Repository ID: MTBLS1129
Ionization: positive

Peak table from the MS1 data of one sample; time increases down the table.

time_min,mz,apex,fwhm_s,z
7.22,354.286,3.5e3,67,1
7.22,735.415,7.7e3,3,1
7.22,567.270,5.6e3,4,-
7.23,504.279,5.4e4,3,1
7.23,466.720,4.6e4,3,1
7.23,294.315,3.2e4,3,1
7.23,461.234,2.7e4,3,1
7.23,466.832,2.4e4,2,1
7.23,485.301,2.2e4,3,2
7.23,778.534,1.6e4,5,-
7.23,867.541,1.4e4,4,1
7.23,484.250,1.1e4,3,-
7.23,550.282,1.1e4,3,1
7.23,312.326,8.6e3,3,1
7.23,448.315,8.2e3,2,-
7.23,798.543,7.6e3,3,1
7.23,854.561,6.5e3,6,1
7.23,502.259,6.2e3,4,1
7.23,969.596,5.6e3,3,1
7.23,392.287,5.5e3,3,1
7.23,261.646,4.5e3,5,-
7.23,282.143,4.3e3,3,-
7.23,271.616,4.2e3,3,-
7.23,265.166,3.8e3,3,2
7.23,477.312,3.5e3,3,2
7.23,632.430,3.4e3,4,2
7.23,488.538,3.3e3,2,-
7.23,835.666,3.3e3,4,1
7.24,522.248,1.9e4,4,1
7.24,445.268,1.3e4,3,1
7.24,534.304,7.3e3,4,1
7.24,392.291,5.8e3,4,1
7.24,572.261,5.1e3,4,1
7.24,283.137,4.4e3,7,-
7.24,530.359,8.5e3,3,1
7.25,508.373,2.4e4,3,1
7.25,733.402,4.5e3,3,1
7.26,510.391,4.8e4,3,1
7.26,104.106,7.7e3,5,-
7.26,274.673,4.4e3,4,-
7.26,217.107,4.2e3,3,-
7.26,388.392,5.2e3,4,-
7.27,485.111,1.5e4,3,-
7.27,486.108,5.5e3,3,-
7.27,487.110,4.0e3,3,1
7.28,456.403,1.3e4,3,1
7.28,279.229,5.8e3,3,-
7.30,482.416,5.9e3,4,1
7.30,229.139,3.3e3,3,-
7.31,751.412,8.5e3,3,-
7.31,225.911,5.8e3,18,-
7.31,450.298,4.1e3,4,-
7.32,514.323,7.9e3,4,-
7.32,494.355,3.8e3,2,-
7.32,261.130,3.8e3,13,-
7.32,514.328,8.4e3,3,-
7.33,536.408,3.8e3,3,-
7.33,337.272,3.8e3,4,-
7.33,263.237,3.7e3,4,-
7.33,439.236,3.2e3,3,1
7.34,413.265,5.0e3,7,-
7.34,377.265,3.6e3,3,1
7.34,133.063,3.4e3,102,-
7.34,355.283,3.3e3,8,-
7.35,478.326,8.2e3,30,-
7.35,371.766,5.4e3,60,-
7.35,182.961,3.5e3,93,-
7.36,340.391,4.6e3,4,-
7.37,665.460,5.3e3,12,-
7.38,143.959,6.0e3,21,-
7.38,217.104,5.4e3,10,-
7.38,225.908,5.4e3,3,1
7.39,400.271,4.7e3,29,2
7.39,504.344,3.1e3,16,-
7.39,229.142,3.5e3,4,-
7.41,735.416,8.9e3,2,1
7.41,496.338,3.9e3,3,-
7.41,490.422,3.8e3,4,-
7.43,492.345,2.6e4,4,-
7.46,506.493,4.3e3,19,-
7.46,435.180,7.1e3,3,1
7.46,293.224,4.5e3,3,1
7.46,453.155,3.1e3,4,-
7.47,385.167,4.1e4,3,1
7.47,373.210,2.8e4,3,1
7.47,311.236,2.2e4,3,1
7.47,351.218,1.4e4,3,1
7.47,546.483,8.9e3,15,1
7.47,518.359,8.8e3,3,1
7.47,753.525,7.4e3,13,1
7.47,779.538,6.6e3,8,-
7.47,805.552,7.1e3,8,-
7.47,768.570,3.7e3,2,-
7.48,480.342,4.2e3,5,1
7.49,679.414,3.9e3,2,1
7.49,371.763,3.8e3,15,-
7.50,142.982,4.8e3,7,-
7.50,378.298,3.7e3,6,-
7.50,256.263,1.4e4,4,1
7.50,217.104,4.7e3,9,-
7.51,321.214,9.1e3,2,-
7.51,198.941,8.1e3,2,-
7.51,255.947,5.1e3,2,-
7.51,310.313,3.9e3,2,-
7.51,132.055,3.4e3,1,-
7.52,665.468,5.9e3,12,-
7.54,583.324,6.2e3,12,-
7.54,237.219,9.5e3,3,1
7.54,623.315,7.1e3,15,-
7.54,352.177,5.7e3,2,-
7.54,565.312,3.7e3,14,1
7.55,311.151,5.0e3,3,1
7.55,400.270,3.2e3,6,-
7.55,755.493,5.9e3,2,-
7.55,219.210,3.1e3,3,-
7.56,720.042,4.1e4,2,1
7.56,368.198,1.7e4,3,2
7.56,735.670,1.7e4,2,-
7.56,796.546,1.5e4,2,1
7.56,721.185,1.2e4,2,-
7.56,742.777,8.7e3,2,-
7.56,703.449,4.3e3,2,-
7.56,360.209,4.0e3,2,2
7.56,455.181,1.6e4,2,1
7.56,714.737,1.2e4,2,-
7.56,377.185,9.3e3,3,2
7.56,159.076,9.2e3,3,-
7.56,753.358,6.8e3,3,1
7.56,473.416,6.2e3,2,-
7.56,804.400,6.0e3,3,1
7.56,325.138,5.2e3,3,-
7.56,529.256,4.6e3,2,1
7.58,741.407,1.4e4,3,-
7.58,740.483,8.0e3,4,-
7.58,733.380,2.4e4,3,1
7.58,259.170,1.8e4,3,1
7.58,118.064,1.3e4,21,-
7.58,605.550,6.0e3,63,-
7.58,717.683,4.4e3,1,-
7.58,713.447,3.6e3,18,-
7.59,730.538,4.6e4,28,1
7.59,349.211,4.3e4,3,1
7.59,269.227,2.9e4,3,-
7.59,327.215,1.7e4,3,1
7.59,221.154,1.5e4,3,-
7.59,305.562,1.2e4,2,-
7.59,669.414,1.1e4,4,1
7.59,833.585,9.6e3,39,-
7.59,235.169,9.1e3,3,-
7.59,782.851,8.2e3,2,-
7.59,411.182,8.1e3,4,1
7.59,687.388,7.3e3,3,1
7.59,700.488,7.1e3,3,1
7.59,627.532,7.0e3,62,-
7.59,207.136,4.4e3,3,-
7.59,359.165,4.2e3,3,-
7.59,723.495,4.0e3,3,-
7.59,678.506,8.2e3,22,1
7.59,764.545,4.1e3,20,-
7.60,270.279,3.0e4,3,-
7.60,510.452,6.6e3,4,1
7.60,813.683,5.3e3,55,-
7.60,480.342,7.2e3,4,1
7.60,603.534,5.0e3,40,-
7.62,282.277,2.4e4,3,1
7.62,313.273,5.1e3,3,1
7.62,425.287,7.0e3,3,1
7.63,217.104,4.4e3,8,-
7.65,665.469,6.0e3,6,-
7.66,368.426,5.6e4,4,1
7.66,369.208,8.6e3,2,1
7.66,217.107,4.4e3,3,-
7.66,387.181,1.1e4,4,1
7.66,437.196,4.0e3,23,-
7.67,375.225,6.1e3,3,-
7.69,778.534,4.7e4,31,1
7.69,245.227,2.2e4,3,1
7.69,319.192,1.4e4,3,1
7.69,343.286,9.2e3,17,2
7.69,344.241,4.7e3,3,-
7.69,851.559,4.3e3,4,1
7.69,360.221,4.1e3,3,-
7.69,794.578,3.9e3,3,-
7.69,335.162,3.3e3,3,-
7.69,752.523,4.7e4,15,1
7.69,854.563,1.2e4,17,1
7.69,281.247,8.5e3,2,-
7.69,325.211,6.2e3,3,1
7.69,766.568,5.2e3,8,-
7.69,723.497,4.5e3,15,-
7.70,768.571,8.7e3,41,-
7.70,749.529,4.6e3,7,-
7.70,577.519,4.2e3,65,-
7.72,546.486,7.0e3,10,1
7.72,339.288,3.9e3,2,-
7.72,744.593,3.4e3,6,-
7.73,744.566,3.7e3,4,-
7.73,134.119,3.7e3,3,-
7.74,313.273,2.0e4,3,1
7.74,485.359,8.4e3,3,-
7.74,445.329,3.1e3,4,-
7.76,383.277,3.7e3,36,-
7.77,865.523,3.3e3,14,-
7.78,361.234,9.9e3,46,-
7.78,844.526,4.0e3,23,-
7.79,510.354,9.5e3,3,1
7.79,406.263,4.2e3,40,1
7.80,488.357,3.0e4,76,1
7.80,210.127,4.1e3,3,1
7.80,913.525,3.6e3,21,1
7.81,552.402,7.2e3,3,1
7.81,134.117,4.6e3,25,-
7.81,574.386,4.0e3,3,1
7.81,331.262,6.0e3,3,-
7.82,99.512,8.9e3,29,-
7.82,413.267,7.0e3,19,1
7.82,375.225,3.7e3,3,-
7.82,794.574,3.2e3,6,-
7.83,339.288,1.0e4,3,1
7.83,357.298,6.6e3,3,-
7.83,265.253,4.5e3,3,-
7.83,379.279,4.4e3,3,-
7.83,536.371,1.1e4,3,-
7.83,558.353,4.2e3,3,-
7.84,165.989,7.1e3,73,-
7.84,791.565,5.7e3,17,-
7.85,279.092,2.0e4,87,-
7.85,307.264,1.4e4,3,-
7.85,363.179,7.7e3,3,-
7.85,578.416,5.3e3,7,1
7.85,792.580,3.6e3,8,-
7.85,400.304,3.6e3,56,1
7.85,512.501,2.1e4,4,1
7.85,538.484,3.6e3,4,1
7.86,236.070,3.3e3,4,-
7.87,835.666,4.4e3,25,-
7.87,445.338,3.4e3,2,-
7.87,90.506,2.8e4,32,-
7.87,559.130,1.2e4,3,1
7.87,539.349,9.4e3,3,1
7.87,371.098,5.8e3,3,1
7.87,100.510,4.2e3,26,-
7.87,355.068,4.1e3,3,1
7.88,744.571,4.6e3,5,-
7.88,280.095,3.5e3,13,-
7.88,865.517,3.2e3,4,1
7.89,100.957,4.7e3,31,-
7.89,798.539,1.7e4,34,-
7.89,621.438,9.9e3,71,1
7.89,145.954,3.2e3,29,-
7.90,666.477,4.6e3,26,1
7.90,141.982,3.2e4,28,-
7.90,98.960,1.3e4,32,-
7.90,868.545,6.6e3,32,-
7.90,709.494,3.9e3,66,-
7.90,882.492,3.6e3,32,-
7.90,792.569,3.3e3,5,-
7.91,726.557,4.4e4,37,-
7.91,796.519,6.5e3,34,-
7.91,428.334,6.0e3,22,-
7.91,91.504,1.0e4,30,-
7.91,699.533,5.9e3,13,-
7.91,329.269,3.8e3,15,2
7.92,676.547,3.9e4,15,-
7.92,140.995,1.1e4,36,-
7.92,229.141,5.2e3,32,-
7.92,142.988,4.9e3,26,-
7.93,494.317,5.8e3,36,-
7.93,799.543,5.6e3,33,1
7.93,565.364,1.2e4,3,1
7.94,698.528,3.5e4,14,-
7.94,867.542,1.6e4,32,-
7.94,217.104,5.2e3,10,-
7.94,111.020,4.6e3,32,-
7.94,865.527,3.3e3,16,1
7.95,184.985,1.4e4,32,1
7.95,677.549,7.2e3,14,-
7.95,713.501,4.1e3,10,-
7.95,893.559,3.8e3,34,-
7.95,166.106,3.6e3,31,-
7.95,280.098,3.4e3,13,-
7.95,236.073,3.2e3,5,-
7.96,143.959,7.4e3,31,-
7.96,472.363,5.1e3,22,-
7.97,792.581,3.9e3,4,-
7.98,538.333,7.0e3,2,-
7.98,516.344,2.5e4,4,1
7.98,125.084,9.1e3,32,-
7.99,186.981,5.5e3,33,-
8.00,199.188,6.7e3,137,-
8.01,125.987,2.3e4,1,-
8.01,393.215,7.1e3,2,-
8.01,100.112,3.3e3,4,-
8.01,746.598,9.0e3,43,1
8.01,774.542,6.9e3,39,-
8.01,816.586,5.2e3,37,-
8.01,666.483,4.6e3,4,-
8.01,763.604,3.7e3,43,-
8.01,794.596,3.1e3,3,-
8.02,520.376,5.0e4,4,1
8.02,333.278,2.4e4,2,1
8.02,790.569,2.4e4,21,1
8.02,812.556,1.9e4,24,1
8.02,748.526,1.8e4,31,1
8.02,389.197,1.7e4,3,1
8.02,811.599,1.7e4,36,-
8.02,834.598,1.7e4,28,-
8.02,760.868,1.7e4,17,-
8.02,542.357,1.6e4,3,1
8.02,377.241,1.3e4,2,1
8.02,194.154,1.2e4,150,-
8.02,750.539,7.7e3,37,-
8.02,496.370,5.7e3,4,-
8.02,729.584,3.8e3,41,-
8.02,836.610,3.3e3,37,-
8.02,444.330,1.5e4,108,-
8.02,770.501,6.7e3,30,-
8.02,496.376,6.2e3,4,-
8.02,625.522,3.3e3,4,-
8.03,705.587,4.0e4,31,-
8.03,603.533,3.2e3,8,-
8.04,217.107,4.7e3,3,-
8.04,184.072,1.7e4,55,-
8.05,791.575,6.4e3,2,-
8.05,560.408,4.3e3,7,-
8.05,824.554,3.6e3,35,-
8.06,701.560,5.8e4,12,1
8.06,665.466,6.9e3,53,-
8.06,217.104,4.8e3,4,-
8.07,706.590,1.1e4,29,-
8.08,564.437,4.8e3,5,1
8.08,236.073,3.5e3,3,-
8.08,198.185,5.2e4,106,-
8.09,723.539,5.1e4,11,1
8.09,846.538,7.1e3,21,-
8.09,835.600,5.6e3,20,-
8.09,915.544,5.5e3,24,-
8.09,848.542,3.7e3,25,-
8.09,625.519,3.5e3,23,-
8.09,727.568,3.4e4,24,1
8.09,395.220,1.3e4,3,1
8.09,540.534,1.2e4,4,1
8.09,851.556,4.3e3,19,-
8.11,890.529,3.9e3,28,1
8.12,731.543,4.4e3,2,-
8.12,546.392,7.1e3,4,1
8.12,808.873,4.9e3,14,-
8.13,229.139,4.9e3,6,-
8.13,771.499,4.9e3,26,-
8.14,625.390,1.3e4,24,-
8.14,850.553,1.2e4,23,-
8.14,856.579,9.2e3,18,1
8.14,217.104,4.1e3,3,-
8.15,782.851,3.5e4,21,1
8.15,781.552,3.2e4,34,-
8.15,493.312,2.8e4,74,1
8.15,537.339,2.3e4,59,1
8.15,766.545,1.9e4,18,1
8.15,581.365,1.8e4,40,1
8.15,740.523,1.0e4,16,1
8.15,380.207,9.9e3,3,1
8.15,872.537,8.8e3,16,1
8.15,413.265,7.8e3,22,1
8.15,265.253,6.6e3,3,1
8.15,804.839,6.5e3,4,-
8.15,339.183,6.5e3,3,1
8.15,301.076,4.8e3,42,-
8.15,898.550,4.6e3,15,1
8.15,821.528,4.0e3,25,-
8.15,889.527,8.4e3,26,-
8.15,745.480,5.0e3,14,-
8.15,713.447,3.6e3,15,-
8.16,236.070,4.1e3,2,-
8.16,626.394,3.8e3,45,1
8.18,718.539,8.1e3,23,-
8.19,229.142,5.4e3,9,-
8.19,794.597,3.1e3,4,-
8.20,681.577,3.5e3,3,1
8.20,236.073,4.3e3,6,-
8.21,354.285,5.6e3,70,1
8.21,310.309,4.5e4,3,1
8.22,820.523,9.7e3,24,-
8.22,383.203,5.3e3,25,-
8.22,744.558,1.2e4,26,-
8.22,651.565,4.1e3,4,1
8.23,284.295,2.4e4,4,-
8.23,451.317,1.0e4,3,1
8.23,450.291,5.7e3,80,-
8.23,473.300,1.2e4,3,1
8.24,217.104,4.6e3,3,-
8.24,516.384,3.1e3,5,-
8.25,719.629,1.1e4,3,1
8.25,516.390,3.3e3,23,-
8.26,359.241,5.0e3,69,-
8.26,236.070,4.0e3,2,-
8.26,229.139,5.5e3,3,-
8.27,621.438,7.2e3,19,1
8.29,494.565,6.8e3,3,1
8.29,336.324,7.6e3,3,1
8.30,217.104,5.1e3,7,-
